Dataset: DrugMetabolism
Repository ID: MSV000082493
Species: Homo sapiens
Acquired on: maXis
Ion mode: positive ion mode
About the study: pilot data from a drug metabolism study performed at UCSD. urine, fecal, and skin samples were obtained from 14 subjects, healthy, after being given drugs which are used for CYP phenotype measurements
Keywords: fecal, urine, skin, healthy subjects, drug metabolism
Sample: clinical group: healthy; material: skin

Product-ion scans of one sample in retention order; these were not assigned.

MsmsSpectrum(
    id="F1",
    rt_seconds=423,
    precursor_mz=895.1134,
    msms=[(895.108,9999),(186.123,3523),(244.163,2829),(101.056,2705),(175.134,2452),(795.556,2422),(215.147,2358),(233.175,2358),(273.184,2296),(389.270,2138),(99.077,2043),(563.375,1761),(293.203,1666),(448.303,1636)]
)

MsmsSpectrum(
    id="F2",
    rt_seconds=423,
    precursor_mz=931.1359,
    msms=[(931.134,9999),(929.167,3284),(927.401,2749),(457.759,2367),(505.338,2367),(710.472,2215),(920.585,2215),(340.237,2138),(147.094,2062),(447.122,2062),(409.782,1985),(669.448,1985),(374.204,1909),(391.269,1909)]
)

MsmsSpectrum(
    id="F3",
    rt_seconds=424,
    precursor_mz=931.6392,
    msms=[(931.642,9999),(929.170,1207),(929.671,1011),(928.648,965),(922.653,649),(291.218,633),(322.225,558),(928.142,558),(868.011,528),(908.198,528),(894.749,513),(388.185,498),(876.062,498),(278.046,483)]
)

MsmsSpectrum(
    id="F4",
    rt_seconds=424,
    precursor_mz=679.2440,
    msms=[(365.137,9999),(337.104,4604),(366.139,2054),(338.113,1048),(527.319,233)]
)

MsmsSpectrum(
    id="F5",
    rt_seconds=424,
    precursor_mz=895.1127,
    msms=[(895.114,9999),(108.084,1692),(206.139,1661),(273.183,1481),(389.257,1450),(892.135,1420),(892.633,1389),(233.173,1299),(175.133,1118),(272.194,1088),(389.930,1088),(235.167,1027),(418.290,997),(577.516,997)]
)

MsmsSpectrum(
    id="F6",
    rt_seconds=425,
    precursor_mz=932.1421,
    msms=[(932.137,9999),(930.636,3809),(929.167,1251),(117.092,625),(186.123,570),(929.650,559),(215.146,494),(853.587,461),(930.170,461),(369.768,439),(273.189,384),(929.718,384),(679.477,351),(793.523,351)]
)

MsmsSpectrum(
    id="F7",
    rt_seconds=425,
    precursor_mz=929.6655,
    msms=[(929.669,9999),(175.131,5294),(186.123,4487),(360.259,4192),(679.464,3970),(795.539,3970),(157.121,3898),(561.364,3382),(465.360,3014),(293.193,2720),(390.257,2647),(911.633,2647),(283.261,2574),(190.065,2500)]
)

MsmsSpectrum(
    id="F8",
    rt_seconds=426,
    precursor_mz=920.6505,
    msms=[(117.087,9999),(916.613,6635),(302.208,5800),(273.187,5766),(917.119,5532),(215.141,5131),(917.627,4599),(186.124,4267),(87.040,4233),(101.092,4199),(157.100,4133),(244.165,3933),(302.709,3933),(175.130,3899)]
)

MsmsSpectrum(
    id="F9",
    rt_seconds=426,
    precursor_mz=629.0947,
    msms=[(629.093,9999),(203.091,1366),(261.131,1227),(111.106,856),(115.074,833),(175.132,810),(234.113,810),(626.481,810),(123.059,787),(215.149,787),(623.903,787),(201.126,764),(257.188,764),(101.093,741)]
)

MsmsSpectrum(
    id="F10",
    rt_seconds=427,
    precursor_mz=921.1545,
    msms=[(244.166,9999),(215.143,9398),(175.132,7426),(302.208,6738),(117.084,5986),(331.224,5717),(99.076,5659),(233.173,5058),(273.189,5000),(853.585,4938),(389.266,4909),(737.498,4731),(157.119,4370),(917.128,4370)]
)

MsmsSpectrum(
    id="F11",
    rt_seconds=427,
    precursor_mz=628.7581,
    msms=[(628.765,9999),(290.154,2291),(625.032,1476),(203.096,1366),(626.512,1300),(233.179,1013),(599.311,947),(115.071,903),(447.294,837),(603.205,793),(174.071,771),(248.159,771),(461.252,749),(343.011,727)]
)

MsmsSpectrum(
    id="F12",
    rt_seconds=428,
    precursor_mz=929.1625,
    msms=[(929.169,9999),(273.185,3723),(157.102,3298),(244.163,3244),(505.337,3244),(563.360,3244),(853.582,3086),(389.244,3032),(621.411,3032),(206.143,2925),(390.250,2181),(622.417,2181),(233.174,2074),(389.777,2074)]
)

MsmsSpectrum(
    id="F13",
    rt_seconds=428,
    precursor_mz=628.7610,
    msms=[(628.757,9999),(117.085,2217),(193.775,1514),(626.538,1406),(247.156,1379),(262.131,1352),(328.181,1270),(157.122,1243),(175.132,1190),(365.151,1108),(626.511,1027),(213.120,1000),(468.329,1000),(213.779,946)]
)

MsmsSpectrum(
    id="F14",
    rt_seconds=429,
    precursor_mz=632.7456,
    msms=[(629.427,9999),(629.093,7231),(632.741,3759),(629.767,2856),(630.097,2041),(233.171,1894),(447.310,1720),(271.825,1691),(628.760,1428),(319.171,1341),(625.317,1108),(261.139,1050),(348.206,1050),(211.081,991)]
)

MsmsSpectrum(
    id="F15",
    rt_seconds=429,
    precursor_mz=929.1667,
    msms=[(929.165,9999),(244.165,3313),(621.416,2705),(157.116,2097),(563.378,1946),(157.136,1671),(175.134,1642),(505.338,1611),(115.074,1550),(186.124,1520),(795.554,1520),(157.099,1459),(371.099,1367),(679.466,1277)]
)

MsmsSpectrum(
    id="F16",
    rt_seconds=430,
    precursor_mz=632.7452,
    msms=[(629.427,9999),(629.098,9638),(629.760,5034),(632.737,4108),(630.096,3996),(425.181,1332),(628.788,1332),(203.090,1196),(157.120,1151),(630.424,1016),(445.271,925),(217.104,903),(233.170,903),(251.814,903)]
)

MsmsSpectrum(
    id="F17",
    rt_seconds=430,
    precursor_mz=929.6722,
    msms=[(929.665,9999),(186.123,2307),(215.145,1958),(737.497,1911),(505.328,1701),(926.678,1468),(177.117,1376),(244.179,1376),(795.544,1376),(853.586,1376),(233.182,1305),(679.479,1258),(367.265,1235),(245.176,1166)]
)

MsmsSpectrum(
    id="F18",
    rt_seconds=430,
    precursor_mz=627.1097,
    msms=[(624.033,9999),(623.524,2362),(623.024,2009),(624.519,1351),(245.945,1246),(625.037,998),(186.123,823),(232.117,763),(81.066,623),(573.485,587),(357.206,529),(623.902,529),(157.081,505),(340.292,505)]
)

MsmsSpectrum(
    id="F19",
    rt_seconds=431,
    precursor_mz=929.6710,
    msms=[(929.667,9999),(621.422,2815),(389.250,2782),(206.140,2330),(622.434,2265),(854.586,2039),(302.206,1942),(117.090,1876),(175.135,1682),(505.355,1682),(795.544,1618),(796.541,1618),(157.102,1554),(679.490,1554)]
)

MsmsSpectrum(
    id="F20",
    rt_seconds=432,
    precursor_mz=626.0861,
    msms=[(623.032,9999),(624.034,2201),(622.029,1456),(623.519,476),(624.520,251),(541.010,210)]
)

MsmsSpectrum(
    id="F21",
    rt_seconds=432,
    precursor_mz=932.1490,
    msms=[(932.144,9999),(929.669,1011),(929.161,923),(447.295,450),(930.155,285),(563.382,269),(853.582,246),(795.562,204),(622.418,200),(313.201,192),(930.240,188),(564.388,184),(679.452,184),(99.078,181)]
)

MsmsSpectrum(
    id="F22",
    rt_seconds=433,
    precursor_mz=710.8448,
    msms=[(365.137,9999),(366.138,4670),(195.144,1013),(186.123,763),(117.088,737),(233.174,684),(273.190,658),(563.358,618),(291.216,605),(707.594,592),(367.135,579),(543.399,553),(133.082,526),(708.579,526)]
)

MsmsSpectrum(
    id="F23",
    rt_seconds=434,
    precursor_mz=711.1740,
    msms=[(365.134,9999),(366.140,5502),(166.122,1326),(117.091,1305),(505.342,1124),(206.142,1024),(337.114,843),(368.143,843),(101.092,783),(157.110,763),(186.122,702),(193.192,683),(707.568,683),(125.062,622)]
)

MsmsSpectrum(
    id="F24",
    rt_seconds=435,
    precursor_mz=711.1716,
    msms=[(365.134,9999),(366.139,5478),(117.087,1999),(166.124,1942),(115.071,1767),(708.589,1739),(177.125,1710),(244.163,1565),(456.306,1507),(137.105,1478),(215.141,1449),(367.141,1391),(175.132,1276),(195.806,1246)]
)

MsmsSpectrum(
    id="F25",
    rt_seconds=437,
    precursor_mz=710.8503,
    msms=[(365.134,9999),(366.137,3571),(195.802,1802),(707.581,1283),(273.190,1136),(108.083,1039),(99.077,828),(233.176,828),(186.121,779),(337.106,779),(708.574,779),(367.140,763),(123.079,746),(244.173,746)]
)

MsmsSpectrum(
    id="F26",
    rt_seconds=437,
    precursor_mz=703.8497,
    msms=[(365.134,9999),(175.130,1999),(366.140,1434),(233.175,1265),(117.087,1056),(166.123,906),(101.055,755),(108.082,717),(351.186,717),(296.886,660),(337.105,641),(286.052,622),(309.290,604),(115.103,585)]
)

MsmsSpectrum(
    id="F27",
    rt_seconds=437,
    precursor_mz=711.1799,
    msms=[(365.136,9999),(366.141,6074),(233.177,2279),(273.190,1877),(367.139,1518),(708.601,1350),(707.594,1266),(709.602,1266),(505.339,1118),(224.169,1055),(175.132,1034),(166.127,949),(99.081,928),(291.215,928)]
)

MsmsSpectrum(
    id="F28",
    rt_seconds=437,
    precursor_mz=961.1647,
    msms=[(961.163,9999),(959.657,7609),(958.670,1988),(957.196,1273),(233.171,1118),(364.070,1118),(933.661,1025),(958.184,1025),(229.021,962),(621.415,900),(959.191,900),(273.039,870),(550.348,870),(736.491,839)]
)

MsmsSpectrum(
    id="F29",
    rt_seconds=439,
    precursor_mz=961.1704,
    msms=[(961.162,9999),(959.654,1900),(958.189,1214),(302.722,714),(186.125,628),(853.567,572),(355.098,543),(456.321,471),(644.486,471),(323.130,443),(389.268,443),(612.875,443),(958.689,443),(299.084,414)]
)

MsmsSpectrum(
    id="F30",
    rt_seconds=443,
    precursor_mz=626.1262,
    msms=[(623.030,9999),(622.028,1578),(624.033,1389),(117.088,571),(541.017,481),(166.124,476),(137.103,441),(233.180,370),(175.132,358),(287.946,351),(245.935,337),(540.002,321),(115.072,307),(290.926,291)]
)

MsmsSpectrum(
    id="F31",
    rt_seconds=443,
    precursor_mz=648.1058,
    msms=[(337.104,9999),(648.106,2385),(338.108,1466),(213.119,428),(233.181,399),(249.054,349),(99.077,275),(155.076,271),(306.803,271),(292.216,251),(291.217,226),(306.207,221),(365.144,207)]
)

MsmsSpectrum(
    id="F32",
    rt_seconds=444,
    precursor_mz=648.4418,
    msms=[(337.104,9999),(648.438,4091),(338.107,1005),(247.827,264),(621.420,218)]
)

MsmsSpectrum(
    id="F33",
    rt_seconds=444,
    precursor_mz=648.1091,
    msms=[(337.104,9999),(648.107,6616),(338.108,1439),(193.773,456),(117.084,411),(291.214,308),(175.129,276),(621.413,270),(357.189,257),(363.115,257),(622.408,257),(186.120,251),(339.119,238),(446.773,238)]
)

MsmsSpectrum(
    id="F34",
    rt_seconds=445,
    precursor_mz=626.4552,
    msms=[(623.032,9999),(624.035,2651),(137.106,1356),(117.089,1074),(233.177,1022),(541.015,959),(166.127,833),(478.994,833),(108.083,749),(245.934,728),(332.951,696),(477.993,681),(267.942,665),(247.930,608)]
)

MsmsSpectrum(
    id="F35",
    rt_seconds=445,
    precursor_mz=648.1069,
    msms=[(337.104,9999),(648.107,4428),(338.107,1222),(186.123,327),(213.121,269),(267.171,262),(325.222,249),(193.771,218)]
)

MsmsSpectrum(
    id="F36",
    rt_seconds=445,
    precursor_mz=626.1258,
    msms=[(623.031,9999),(624.034,1582),(622.031,1401),(117.088,905),(541.005,777),(175.131,654),(247.931,521),(137.104,482),(285.952,410),(559.028,379),(108.081,359),(233.169,323),(475.999,301),(289.945,292)]
)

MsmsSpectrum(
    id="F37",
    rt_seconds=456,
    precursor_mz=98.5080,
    msms=[(96.005,9999),(87.000,8158),(90.942,2012),(97.006,1695),(86.982,1178),(86.003,862),(77.993,776),(88.945,632),(95.009,632),(87.111,603),(87.943,489)]
)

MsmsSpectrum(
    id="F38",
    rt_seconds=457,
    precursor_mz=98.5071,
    msms=[(86.999,9999),(96.006,6098),(96.065,1111),(97.004,922),(87.999,840),(95.008,813),(77.995,704),(90.941,569),(78.998,461)]
)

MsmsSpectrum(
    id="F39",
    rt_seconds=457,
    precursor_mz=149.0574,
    msms=[(149.056,9999),(105.028,2140),(125.956,428),(90.952,391),(132.967,355),(141.959,342),(89.929,306),(113.958,306),(116.964,293),(112.953,269),(121.964,269),(126.961,232),(106.988,208)]
)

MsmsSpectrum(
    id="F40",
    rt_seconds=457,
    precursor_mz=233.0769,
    msms=[(233.077,9999),(215.024,2064),(105.031,2032),(149.938,1806),(168.925,1387),(208.888,1129),(122.056,968),(162.972,968),(217.941,968),(209.979,936),(125.962,903),(164.983,871),(151.930,839),(208.962,806)]
)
